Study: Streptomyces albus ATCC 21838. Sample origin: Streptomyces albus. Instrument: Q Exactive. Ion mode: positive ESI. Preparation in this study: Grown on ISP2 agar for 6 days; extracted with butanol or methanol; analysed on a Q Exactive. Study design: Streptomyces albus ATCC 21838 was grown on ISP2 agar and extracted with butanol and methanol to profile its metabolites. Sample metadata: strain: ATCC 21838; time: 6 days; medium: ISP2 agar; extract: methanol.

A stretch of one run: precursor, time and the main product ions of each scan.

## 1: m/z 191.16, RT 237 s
#Product m/z	Rel. Int.
80.9457	67
98.9562	30
105.9635	64
116.9666	229
139.9822	430
149.9533	23
154.9688	98
167.9771	999

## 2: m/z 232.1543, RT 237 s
#Product m/z	Rel. Int.
83.0495	46
101.0601	262
111.0443	548
129.0547	684
147.0651	257
179.1061	43
197.1172	121
215.1277	999

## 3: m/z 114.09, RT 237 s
#Product m/z	Rel. Int.
90.9482	466
91.0015	22
91.0578	18
96.0812	33
97.0652	10
108.9587	40
114.0916	999

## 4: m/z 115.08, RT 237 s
#Product m/z	Rel. Int.
90.9482	88
91.9483	58
91.9999	86
97.0290	41
97.0652	999

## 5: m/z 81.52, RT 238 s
#Product m/z	Rel. Int.
81.0175	999
81.0704	740

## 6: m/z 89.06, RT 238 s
#Product m/z	Rel. Int.
87.0045	999

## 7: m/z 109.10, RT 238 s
#Product m/z	Rel. Int.
81.0341	43
81.0705	390
86.0071	480
109.1015	999

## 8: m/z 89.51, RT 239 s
#Product m/z	Rel. Int.
87.0045	999
87.5058	21

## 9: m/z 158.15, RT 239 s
#Product m/z	Rel. Int.
84.9605	12
97.0078	83
102.0917	262
106.9923	259
125.0027	235
136.0785	7
158.1538	999

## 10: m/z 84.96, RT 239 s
#Product m/z	Rel. Int.
84.9602	999
85.0289	234
85.0515	17
85.0652	101

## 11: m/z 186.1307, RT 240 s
#Product m/z	Rel. Int.
89.0422	36
93.0371	240
95.0163	119
107.0526	107
121.0679	45
127.0938	133
145.1043	336
163.1147	999
181.1253	37

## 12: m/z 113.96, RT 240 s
#Product m/z	Rel. Int.
86.0605	38
90.9481	999
91.0016	95
96.0811	62
108.9584	55
113.9639	601

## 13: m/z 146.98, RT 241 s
#Product m/z	Rel. Int.
84.9603	55
91.0548	26
101.0598	39
105.9540	139
119.0856	47
123.9645	999
124.0151	112
146.9802	38

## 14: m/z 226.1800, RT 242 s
#Product m/z	Rel. Int.
81.0705	317
83.0861	292
95.0859	272
97.1015	202
107.0857	212
121.1013	221
163.1481	563
180.1745	999
181.1585	184
226.1799	856

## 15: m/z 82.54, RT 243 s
#Product m/z	Rel. Int.
80.0349	999

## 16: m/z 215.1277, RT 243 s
#Product m/z	Rel. Int.
83.0497	137
84.9603	51
101.0602	639
111.0444	999
129.0548	612
147.0652	136
158.9277	35
176.9388	31
215.1280	360

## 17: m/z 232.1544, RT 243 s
#Product m/z	Rel. Int.
83.0496	30
101.0601	245
111.0443	539
129.0547	665
147.0650	234
174.1274	32
179.1065	30
197.1164	116
215.1277	999

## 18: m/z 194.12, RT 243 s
#Product m/z	Rel. Int.
82.9338	22
107.0497	18
113.9641	18
118.9546	16
135.0441	323
141.9702	210
142.9782	41
152.9627	16
170.9730	285
194.1176	999

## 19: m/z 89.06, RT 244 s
#Product m/z	Rel. Int.
87.0046	999

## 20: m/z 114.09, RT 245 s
#Product m/z	Rel. Int.
90.9481	498
91.0017	24
96.0810	51
97.0653	13
108.9587	27
114.0916	999

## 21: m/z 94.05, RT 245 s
#Product m/z	Rel. Int.
80.0350	274
80.9456	48
82.0144	999
87.0257	27
91.0012	29
92.0001	36

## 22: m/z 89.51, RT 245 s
#Product m/z	Rel. Int.
87.0046	999
87.5059	21

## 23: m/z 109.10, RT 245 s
#Product m/z	Rel. Int.
81.0339	124
81.0704	380
86.0071	534
95.0121	26
109.1014	999

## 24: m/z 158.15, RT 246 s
#Product m/z	Rel. Int.
97.0082	94
102.0917	250
106.9923	357
125.0026	347
128.1163	12
158.1538	999

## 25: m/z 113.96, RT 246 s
#Product m/z	Rel. Int.
90.9482	999
91.0015	56
96.0812	72
108.9584	66
113.9639	508

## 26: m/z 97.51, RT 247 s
#Product m/z	Rel. Int.
86.0071	999
88.9531	77
90.9481	95

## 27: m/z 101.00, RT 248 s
#Product m/z	Rel. Int.
81.0081	24
83.0497	999
84.0893	31
89.0024	310
90.0009	23
98.0078	79

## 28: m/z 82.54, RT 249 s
#Product m/z	Rel. Int.
80.0350	999
80.0580	186

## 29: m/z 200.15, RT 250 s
#Product m/z	Rel. Int.
93.0370	366
95.0160	126
101.0791	99
121.0686	128
128.9507	395
135.0836	320
146.9614	111
159.1197	78
177.1302	999
194.9439	748

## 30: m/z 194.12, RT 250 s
#Product m/z	Rel. Int.
82.9335	19
107.0495	10
135.0441	347
141.9704	223
142.9784	16
147.9569	12
152.9623	16
156.9568	16
170.9728	314
194.1175	999

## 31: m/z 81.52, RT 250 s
#Product m/z	Rel. Int.
81.0176	999
81.0456	65
81.0704	707

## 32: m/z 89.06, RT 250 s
#Product m/z	Rel. Int.
87.0045	999

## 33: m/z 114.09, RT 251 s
#Product m/z	Rel. Int.
86.0606	10
90.9482	457
91.0014	51
91.0577	18
96.0813	40
97.0651	18
108.9585	34
114.0916	999

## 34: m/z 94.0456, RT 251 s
#Product m/z	Rel. Int.
80.0350	270
81.0342	24
82.0143	999
83.0151	45
88.1033	21
92.0006	35
94.0419	38

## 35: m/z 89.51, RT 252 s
#Product m/z	Rel. Int.
87.0045	999

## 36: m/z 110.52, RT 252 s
#Product m/z	Rel. Int.
87.0046	999
88.0047	191
90.9483	36
96.0097	48
97.0100	46

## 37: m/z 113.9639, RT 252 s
#Product m/z	Rel. Int.
86.0605	21
90.9481	999
91.0016	111
91.0577	22
96.0812	74
97.0654	46
108.9585	67
113.9639	512

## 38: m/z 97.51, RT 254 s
#Product m/z	Rel. Int.
86.0071	999
88.9529	95
90.9479	136

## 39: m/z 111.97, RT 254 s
#Product m/z	Rel. Int.
88.9530	253
89.0025	999
98.0076	286
107.0012	61
107.0130	40
111.9686	156

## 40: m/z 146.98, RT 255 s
#Product m/z	Rel. Int.
84.9603	46
91.0548	25
105.0704	25
105.9540	156
119.0859	36
123.9645	999
124.0151	102
146.9803	33

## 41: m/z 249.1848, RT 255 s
#Product m/z	Rel. Int.
95.0858	31
111.0442	52
133.1014	116
140.1435	54
150.0673	226
160.1244	34
161.0960	999
176.1196	34
189.1635	51
249.1840	144

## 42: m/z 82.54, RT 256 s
#Product m/z	Rel. Int.
80.0348	999

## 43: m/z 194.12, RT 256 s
#Product m/z	Rel. Int.
82.9336	21
119.9618	16
135.0440	385
141.9703	233
142.9785	26
147.9570	19
152.9626	21
156.9571	24
170.9730	349
194.1174	999

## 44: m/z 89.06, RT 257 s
#Product m/z	Rel. Int.
87.0046	999

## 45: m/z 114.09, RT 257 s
#Product m/z	Rel. Int.
90.9482	623
91.0015	29
96.0813	48
97.0653	15
108.9585	40
114.0916	999

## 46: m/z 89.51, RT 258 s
#Product m/z	Rel. Int.
87.0045	999
87.5055	24

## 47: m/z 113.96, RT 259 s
#Product m/z	Rel. Int.
81.9963	44
90.9481	999
91.0014	143
96.0812	107
108.9583	59
113.9639	570

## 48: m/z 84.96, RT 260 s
#Product m/z	Rel. Int.
84.9602	999
85.0289	199
85.0516	13
85.0653	72

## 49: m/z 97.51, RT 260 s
#Product m/z	Rel. Int.
86.0070	999
90.9484	99

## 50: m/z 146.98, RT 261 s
#Product m/z	Rel. Int.
84.9601	46
91.0547	23
105.9541	172
119.0855	24
123.9645	999
124.0150	107
146.9802	32

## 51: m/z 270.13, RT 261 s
#Product m/z	Rel. Int.
176.1432	421
184.0520	101
194.0732	59
212.0835	580
252.1147	999

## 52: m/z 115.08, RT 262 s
#Product m/z	Rel. Int.
87.0451	40
90.9482	75
91.9486	156
92.0000	49
97.0652	999

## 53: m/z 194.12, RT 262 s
#Product m/z	Rel. Int.
82.9337	21
135.0440	353
141.9702	204
147.9567	16
152.9628	15
170.9729	271
194.1174	999

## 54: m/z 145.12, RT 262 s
#Product m/z	Rel. Int.
84.9602	28
103.9559	149
121.9663	999
122.0193	308

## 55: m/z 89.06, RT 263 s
#Product m/z	Rel. Int.
87.0045	999

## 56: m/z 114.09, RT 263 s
#Product m/z	Rel. Int.
81.9964	12
90.9482	469
91.0015	42
96.0810	47
97.0651	23
108.9585	31
114.0916	999

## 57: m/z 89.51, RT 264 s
#Product m/z	Rel. Int.
87.0045	999
87.5061	39

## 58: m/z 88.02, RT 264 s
#Product m/z	Rel. Int.
86.0072	999
88.0221	778

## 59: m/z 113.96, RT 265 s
#Product m/z	Rel. Int.
81.9966	22
90.9482	999
91.0016	72
96.0812	86
97.0652	21
108.9587	72
113.9639	552

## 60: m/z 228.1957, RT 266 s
#Product m/z	Rel. Int.
81.0704	370
83.0861	410
95.0860	999
97.1016	317
109.1014	684
119.0856	186
133.1012	258
147.1168	133
175.1480	676
193.1586	207
